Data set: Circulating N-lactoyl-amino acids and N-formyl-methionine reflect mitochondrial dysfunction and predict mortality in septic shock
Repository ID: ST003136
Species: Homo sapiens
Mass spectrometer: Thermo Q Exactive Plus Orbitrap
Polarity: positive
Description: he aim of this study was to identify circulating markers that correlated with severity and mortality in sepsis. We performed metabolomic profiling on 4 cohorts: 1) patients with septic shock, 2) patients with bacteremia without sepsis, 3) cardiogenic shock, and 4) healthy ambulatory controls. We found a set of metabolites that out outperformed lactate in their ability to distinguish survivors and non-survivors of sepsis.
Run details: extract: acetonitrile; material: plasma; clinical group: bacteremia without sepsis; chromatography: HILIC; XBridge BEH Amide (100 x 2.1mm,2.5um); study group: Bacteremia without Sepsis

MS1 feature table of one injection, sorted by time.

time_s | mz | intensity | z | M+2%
214 | 110.071 | 7.1e4 | - | -
214 | 462.301 | 6.3e4 | - | -
214 | 182.052 | 4.9e4 | - | -
214 | 346.038 | 4.2e4 | - | -
214 | 103.021 | 4.0e4 | - | -
214 | 87.092 | 3.3e4 | - | -
215 | 167.085 | 1.8e5 | 1 | -
215 | 233.186 | 1.0e5 | - | -
215 | 328.142 | 7.2e4 | - | -
215 | 584.258 | 6.2e4 | - | -
215 | 142.061 | 4.6e4 | - | -
215 | 244.093 | 4.1e4 | - | -
215 | 256.169 | 3.6e4 | - | -
216 | 192.105 | 6.2e5 | 1 | 7
216 | 112.051 | 3.3e5 | - | -
216 | 158.118 | 1.9e5 | - | -
216 | 197.129 | 1.0e5 | - | -
216 | 271.227 | 7.3e4 | - | -
216 | 303.170 | 6.7e4 | - | -
216 | 589.302 | 6.2e4 | - | -
216 | 112.112 | 5.3e4 | - | -
217 | 381.154 | 6.9e5 | 1 | -
217 | 259.104 | 6.9e5 | 1 | -
217 | 240.159 | 2.8e5 | 1 | -
217 | 605.062 | 2.3e5 | - | -
217 | 555.056 | 2.0e5 | - | -
217 | 556.054 | 2.0e5 | - | -
217 | 660.063 | 1.9e5 | - | -
217 | 399.165 | 1.4e5 | - | -
217 | 345.133 | 1.4e5 | - | -
217 | 167.091 | 1.3e5 | - | -
217 | 110.035 | 1.3e5 | - | -
217 | 182.067 | 1.2e5 | - | -
217 | 609.056 | 1.2e5 | - | -
217 | 192.069 | 8.9e4 | - | -
217 | 127.075 | 8.8e4 | - | -
217 | 127.061 | 8.6e4 | - | -
217 | 204.105 | 7.2e4 | - | -
217 | 317.139 | 6.0e4 | - | -
217 | 549.064 | 6.0e4 | - | -
217 | 715.090 | 5.1e4 | - | -
217 | 413.070 | 4.9e4 | - | -
217 | 711.096 | 4.7e4 | - | -
217 | 98.984 | 4.7e4 | - | -
217 | 299.128 | 4.6e4 | - | -
217 | 327.123 | 4.4e4 | - | -
217 | 367.547 | 4.3e4 | - | -
217 | 150.058 | 3.9e4 | - | -
217 | 552.559 | 3.9e4 | - | -
217 | 227.176 | 3.5e4 | - | -
217 | 274.092 | 3.3e4 | - | -
218 | 245.150 | 5.3e5 | 1 | -
218 | 91.054 | 3.0e5 | - | -
218 | 184.073 | 2.3e5 | - | -
218 | 147.065 | 1.1e5 | - | -
218 | 301.139 | 9.9e4 | - | -
218 | 464.192 | 6.4e4 | - | -
218 | 83.049 | 5.5e4 | - | -
218 | 611.053 | 5.0e4 | - | -
218 | 313.545 | 4.9e4 | - | -
218 | 286.076 | 4.3e4 | - | -
218 | 554.556 | 3.9e4 | - | -
220 | 432.311 | 1.0e6 | 1 | -
220 | 414.300 | 8.0e5 | 1 | -
220 | 547.305 | 3.8e5 | 1 | -
220 | 219.076 | 2.6e5 | - | -
220 | 478.197 | 1.6e5 | 1 | -
220 | 283.008 | 1.4e5 | - | -
220 | 285.006 | 1.2e5 | - | -
220 | 449.337 | 9.9e4 | - | -
220 | 226.107 | 9.8e4 | - | -
220 | 454.293 | 9.3e4 | - | -
220 | 141.999 | 7.4e4 | - | -
221 | 342.044 | 1.2e6 | - | -
221 | 391.053 | 1.1e6 | - | -
221 | 393.050 | 1.0e6 | - | -
221 | 499.056 | 9.6e5 | - | -
221 | 285.047 | 8.4e5 | - | -
221 | 501.054 | 7.2e5 | - | -
221 | 442.059 | 6.6e5 | - | -
221 | 707.076 | 5.5e5 | - | -
221 | 389.056 | 5.1e5 | - | -
221 | 199.083 | 5.1e5 | - | -
221 | 148.043 | 4.5e5 | - | -
221 | 181.072 | 4.2e5 | - | -
221 | 503.051 | 3.5e5 | - | -
221 | 319.165 | 3.1e5 | 1 | -
221 | 344.041 | 2.9e5 | - | -
221 | 79.228 | 2.9e5 | - | -
221 | 79.006 | 2.4e5 | - | -
221 | 79.450 | 2.2e5 | - | -
221 | 339.048 | 2.2e5 | - | -
221 | 332.243 | 2.1e5 | - | -
221 | 397.044 | 1.8e5 | - | -
221 | 445.054 | 1.6e5 | - | -
221 | 447.051 | 1.4e5 | - | -
221 | 341.045 | 1.3e5 | - | -
221 | 606.061 | 1.2e5 | - | -
221 | 157.072 | 1.2e5 | - | -
221 | 505.048 | 1.1e5 | - | -
221 | 79.672 | 1.1e5 | - | -
221 | 78.784 | 1.0e5 | - | -
221 | 419.552 | 9.5e4 | - | -
221 | 418.554 | 9.5e4 | - | -
221 | 311.548 | 7.8e4 | - | -
221 | 557.053 | 7.7e4 | - | -
221 | 234.041 | 7.6e4 | - | -
221 | 417.555 | 7.3e4 | - | -
221 | 664.057 | 7.2e4 | - | -
221 | 312.547 | 6.9e4 | - | -
221 | 443.057 | 5.2e4 | - | -
221 | 421.549 | 5.2e4 | - | -
221 | 145.032 | 4.9e4 | - | -
221 | 449.047 | 4.9e4 | - | -
221 | 366.549 | 4.8e4 | - | -
221 | 144.102 | 4.6e4 | - | -
221 | 343.041 | 4.3e4 | - | -
221 | 79.894 | 4.1e4 | - | -
221 | 113.046 | 3.4e4 | - | -
222 | 129.066 | 1.1e6 | - | -
222 | 177.043 | 1.0e6 | - | -
222 | 247.108 | 1.0e6 | 1 | -
222 | 179.041 | 9.6e5 | - | -
222 | 147.076 | 9.3e5 | - | -
222 | 497.059 | 7.1e5 | - | -
222 | 136.076 | 6.1e5 | - | -
222 | 395.047 | 5.6e5 | - | -
222 | 552.060 | 5.4e5 | - | -
222 | 450.048 | 5.4e5 | - | -
222 | 283.050 | 5.4e5 | - | -
222 | 287.044 | 5.1e5 | - | -
222 | 554.057 | 4.3e5 | - | -
222 | 266.116 | 3.9e5 | - | -
222 | 114.055 | 3.8e5 | - | -
222 | 553.059 | 3.7e5 | - | -
222 | 721.055 | 3.5e5 | - | -
222 | 181.038 | 3.1e5 | - | -
222 | 551.061 | 3.0e5 | - | -
222 | 550.062 | 2.7e5 | - | -
222 | 304.129 | 2.3e5 | - | -
222 | 171.076 | 2.2e5 | - | -
222 | 99.055 | 2.1e5 | - | -
222 | 113.107 | 2.1e5 | - | -
222 | 607.058 | 2.0e5 | - | -
222 | 124.039 | 1.9e5 | - | -
222 | 232.043 | 1.9e5 | - | -
222 | 456.332 | 1.8e5 | - | -
222 | 101.071 | 1.8e5 | - | -
222 | 658.066 | 1.6e5 | - | -
222 | 289.041 | 1.5e5 | - | -
222 | 230.046 | 1.4e5 | - | -
222 | 158.081 | 1.4e5 | - | -
222 | 872.076 | 1.2e5 | - | -
222 | 219.113 | 1.2e5 | - | -
222 | 452.044 | 1.2e5 | - | -
222 | 128.071 | 1.2e5 | - | -
222 | 603.064 | 1.1e5 | - | -
222 | 337.051 | 1.1e5 | - | -
222 | 310.176 | 9.5e4 | - | -
222 | 88.063 | 9.2e4 | - | -
222 | 207.113 | 8.6e4 | - | -
222 | 723.052 | 8.3e4 | - | -
222 | 163.075 | 7.9e4 | - | -
222 | 871.078 | 7.8e4 | - | -
222 | 365.550 | 7.6e4 | - | -
222 | 870.079 | 7.3e4 | - | -
222 | 272.186 | 7.1e4 | - | -
222 | 364.552 | 6.8e4 | - | -
222 | 157.101 | 6.7e4 | - | -
222 | 392.051 | 6.6e4 | - | -
222 | 145.061 | 6.5e4 | - | -
222 | 184.097 | 6.4e4 | - | -
222 | 167.107 | 6.3e4 | - | -
222 | 140.046 | 6.2e4 | - | -
222 | 194.070 | 5.8e4 | - | -
222 | 714.565 | 5.6e4 | - | -
222 | 394.047 | 5.3e4 | - | -
222 | 712.567 | 5.1e4 | - | -
222 | 71.037 | 5.0e4 | - | -
222 | 154.050 | 4.7e4 | - | -
222 | 715.128 | 4.0e4 | - | -
222 | 156.102 | 3.9e4 | - | -
222 | 105.034 | 3.3e4 | - | -
223 | 74.096 | 7.6e5 | - | -
223 | 144.066 | 7.3e5 | 1 | -
223 | 127.050 | 5.7e5 | 1 | -
223 | 205.064 | 3.8e5 | 1 | -
223 | 495.062 | 2.8e5 | - | -
223 | 159.077 | 2.6e5 | - | -
223 | 203.107 | 2.2e5 | - | -
223 | 128.046 | 2.0e5 | - | -
223 | 271.075 | 2.0e5 | - | -
223 | 140.016 | 1.3e5 | - | -
223 | 875.072 | 1.2e5 | 1 | -
223 | 873.075 | 1.2e5 | - | -
223 | 662.060 | 1.1e5 | - | -
223 | 90.055 | 9.8e4 | - | -
223 | 100.039 | 9.7e4 | - | -
223 | 118.050 | 8.5e4 | - | -
223 | 175.112 | 7.4e4 | - | -
223 | 502.232 | 6.8e4 | - | -
223 | 370.064 | 5.6e4 | - | -
223 | 93.065 | 5.5e4 | - | -
223 | 180.066 | 5.3e4 | - | -
223 | 821.070 | 4.7e4 | - | -
223 | 173.081 | 3.3e4 | - | -
225 | 170.118 | 1.1e6 | - | -
225 | 98.096 | 8.0e5 | - | -
225 | 188.128 | 4.5e5 | - | -
225 | 76.039 | 2.6e5 | - | -
225 | 173.094 | 2.5e5 | - | -
225 | 142.123 | 2.3e5 | - | -
225 | 127.088 | 2.2e5 | - | -
225 | 182.081 | 2.1e5 | - | -
225 | 208.043 | 2.1e5 | - | -
225 | 98.060 | 2.1e5 | - | -
225 | 562.249 | 1.7e5 | - | -
225 | 124.076 | 1.6e5 | - | -
225 | 141.066 | 1.5e5 | - | -
225 | 203.049 | 1.3e5 | - | -
225 | 108.081 | 1.3e5 | - | -
225 | 259.050 | 1.3e5 | - | -
225 | 190.107 | 1.3e5 | - | -
225 | 311.069 | 1.2e5 | - | -
225 | 239.091 | 1.2e5 | - | -
225 | 160.097 | 1.1e5 | - | -
225 | 138.055 | 1.1e5 | - | -
225 | 151.039 | 1.1e5 | - | -
225 | 146.081 | 1.0e5 | - | -
225 | 124.112 | 9.6e4 | - | -
225 | 481.304 | 9.3e4 | - | -
225 | 152.047 | 9.0e4 | - | -
225 | 85.028 | 8.9e4 | - | -
225 | 153.091 | 8.0e4 | - | -
225 | 536.133 | 7.7e4 | - | -
225 | 168.066 | 7.7e4 | - | -
225 | 135.080 | 7.6e4 | - | -
225 | 155.056 | 7.4e4 | - | -
225 | 107.086 | 7.3e4 | - | -
225 | 125.096 | 7.1e4 | - | -
225 | 153.066 | 7.1e4 | - | -
225 | 153.041 | 6.9e4 | - | -
225 | 131.082 | 6.4e4 | - | -
225 | 217.107 | 5.7e4 | - | -
225 | 174.076 | 5.6e4 | - | -
225 | 253.216 | 4.9e4 | - | -
225 | 716.025 | 4.2e4 | - | -
225 | 129.102 | 4.1e4 | - | -
225 | 593.333 | 4.0e4 | - | -
225 | 720.019 | 3.9e4 | - | -
225 | 140.034 | 3.8e4 | - | -
225 | 137.060 | 3.6e4 | - | -
225 | 299.258 | 3.6e4 | - | -
225 | 119.061 | 3.5e4 | - | -
225 | 161.092 | 3.3e4 | - | -
225 | 140.071 | 3.3e4 | - | -
226 | 113.060 | 3.5e5 | - | -
226 | 445.595 | 2.8e5 | 2 | -
226 | 125.071 | 2.5e5 | - | -
226 | 182.048 | 2.2e5 | - | -
226 | 123.055 | 1.3e5 | - | -
226 | 186.076 | 1.2e5 | - | -
226 | 544.312 | 8.9e4 | - | -
226 | 361.166 | 8.7e4 | - | -
226 | 102.066 | 8.6e4 | - | -
226 | 97.076 | 8.0e4 | - | -
226 | 273.144 | 6.9e4 | - | -
226 | 238.107 | 6.1e4 | - | -
226 | 182.102 | 4.9e4 | - | -
226 | 95.024 | 4.5e4 | - | -
227 | 196.060 | 9.7e5 | 1 | -
227 | 497.051 | 7.8e5 | 1 | -
227 | 271.092 | 6.2e5 | 1 | -
227 | 268.075 | 4.2e5 | 1 | -
227 | 511.374 | 4.0e5 | 1 | -
227 | 488.298 | 3.8e5 | 1 | -
227 | 538.149 | 2.2e5 | 1 | -
227 | 174.112 | 1.8e5 | - | -
227 | 522.154 | 1.3e5 | - | -
227 | 301.118 | 1.3e5 | - | -
227 | 323.171 | 1.2e5 | - | -
227 | 337.252 | 1.0e5 | - | -
227 | 504.272 | 8.8e4 | - | -
227 | 187.096 | 8.7e4 | - | -
227 | 175.071 | 7.2e4 | - | -
227 | 111.092 | 6.9e4 | - | -
227 | 286.140 | 5.8e4 | - | -
227 | 95.086 | 4.7e4 | - | -
227 | 233.186 | 3.9e4 | - | -
227 | 313.983 | 3.9e4 | - | -
227 | 135.117 | 3.8e4 | - | -
227 | 473.095 | 3.7e4 | - | -
227 | 344.139 | 3.4e4 | - | -
228 | 269.059 | 5.0e5 | 1 | -
228 | 254.220 | 3.9e5 | - | -
228 | 207.065 | 2.9e5 | - | -
228 | 85.028 | 2.6e5 | - | -
228 | 393.223 | 1.7e5 | - | -
228 | 256.224 | 1.2e5 | - | -
228 | 500.052 | 1.2e5 | - | -
228 | 223.054 | 1.1e5 | - | -
228 | 150.113 | 9.5e4 | - | -
228 | 321.019 | 8.7e4 | - | -
228 | 364.196 | 6.6e4 | - | -
229 | 244.066 | 4.6e5 | - | -
229 | 189.069 | 3.5e5 | - | -
229 | 204.087 | 3.0e5 | - | -
229 | 180.102 | 2.5e5 | - | -
229 | 243.069 | 1.1e5 | - | -
229 | 221.041 | 9.4e4 | - | -
229 | 390.118 | 9.1e4 | - | -
229 | 252.125 | 7.6e4 | - | -
229 | 210.076 | 6.5e4 | - | -
229 | 279.159 | 4.9e4 | - | -
229 | 563.253 | 4.9e4 | - | -
229 | 120.044 | 4.6e4 | - | -
229 | 251.128 | 3.9e4 | - | -
231 | 146.118 | 8.1e5 | 1 | -
231 | 266.139 | 5.5e5 | 1 | -
231 | 100.112 | 4.3e5 | 1 | -
231 | 112.039 | 2.5e5 | - | -
231 | 100.022 | 2.0e5 | - | -
231 | 251.075 | 1.4e5 | - | -
231 | 229.118 | 1.3e5 | - | -
231 | 274.119 | 1.0e5 | - | -
231 | 518.227 | 8.3e4 | - | -
231 | 270.135 | 7.8e4 | - | -
231 | 506.123 | 7.7e4 | - | -
231 | 155.070 | 7.1e4 | - | -
231 | 221.092 | 6.1e4 | - | -
231 | 374.109 | 6.1e4 | - | -
231 | 227.039 | 5.1e4 | - | -
231 | 231.134 | 4.5e4 | - | -
232 | 162.055 | 5.6e5 | - | -
232 | 498.108 | 4.7e5 | 1 | 68
232 | 206.118 | 3.6e5 | 1 | -
232 | 247.173 | 2.1e5 | - | -
232 | 337.142 | 2.1e5 | 1 | -
232 | 299.139 | 2.0e5 | - | -
232 | 346.064 | 1.5e5 | - | -
232 | 118.065 | 1.3e5 | - | -
232 | 302.196 | 9.1e4 | - | -
232 | 203.082 | 8.6e4 | - | -
232 | 131.070 | 6.2e4 | - | -
232 | 180.087 | 6.1e4 | - | -
232 | 305.150 | 5.2e4 | - | -
232 | 314.779 | 4.7e4 | - | -
232 | 364.142 | 4.5e4 | - | -
232 | 239.106 | 4.3e4 | - | -
232 | 277.209 | 3.6e4 | - | -
232 | 316.776 | 3.4e4 | - | -
233 | 137.046 | 7.0e5 | - | -
233 | 257.226 | 4.1e5 | 1 | -
233 | 134.060 | 4.1e5 | - | -
233 | 298.115 | 3.0e5 | - | -
233 | 271.075 | 2.2e5 | - | -
233 | 166.072 | 1.8e5 | - | -
233 | 89.035 | 1.3e5 | - | -
233 | 269.088 | 1.1e5 | - | -
233 | 288.092 | 1.0e5 | - | -
233 | 510.280 | 8.9e4 | 1 | -
233 | 408.180 | 7.6e4 | - | -
233 | 83.049 | 4.7e4 | - | -
233 | 312.155 | 4.6e4 | - | -
233 | 258.818 | 4.6e4 | - | -
233 | 568.239 | 3.4e4 | - | -
234 | 197.102 | 5.4e5 | - | -
234 | 170.081 | 4.1e5 | 1 | -
234 | 96.922 | 2.3e5 | - | -
234 | 207.138 | 2.0e5 | - | -
234 | 179.092 | 1.3e5 | - | -
234 | 196.865 | 1.2e5 | - | -
234 | 401.181 | 1.0e5 | - | -
234 | 172.072 | 1.0e5 | - | -
234 | 249.021 | 9.5e4 | - | -
234 | 173.129 | 9.2e4 | - | -
234 | 129.055 | 8.8e4 | - | -
234 | 343.006 | 8.6e4 | - | -
234 | 256.821 | 8.5e4 | - | -
234 | 287.101 | 8.3e4 | - | -
234 | 111.044 | 8.2e4 | - | -
234 | 98.919 | 7.5e4 | - | -
234 | 155.045 | 7.1e4 | - | -
234 | 143.070 | 7.0e4 | - | -
234 | 162.058 | 6.9e4 | - | -
234 | 112.896 | 6.7e4 | - | -
234 | 345.003 | 6.5e4 | - | -
234 | 523.315 | 6.1e4 | - | -
234 | 430.316 | 6.0e4 | - | -
234 | 293.047 | 5.5e4 | - | -
234 | 718.023 | 4.9e4 | - | -
234 | 217.155 | 4.8e4 | - | -
234 | 371.138 | 4.4e4 | - | -
234 | 524.369 | 4.2e4 | - | -
234 | 341.009 | 4.1e4 | - | -
234 | 125.060 | 4.0e4 | - | -
234 | 720.019 | 4.0e4 | - | -
234 | 290.002 | 3.9e4 | - | -
234 | 189.087 | 3.9e4 | - | -
234 | 214.836 | 3.6e4 | - | -
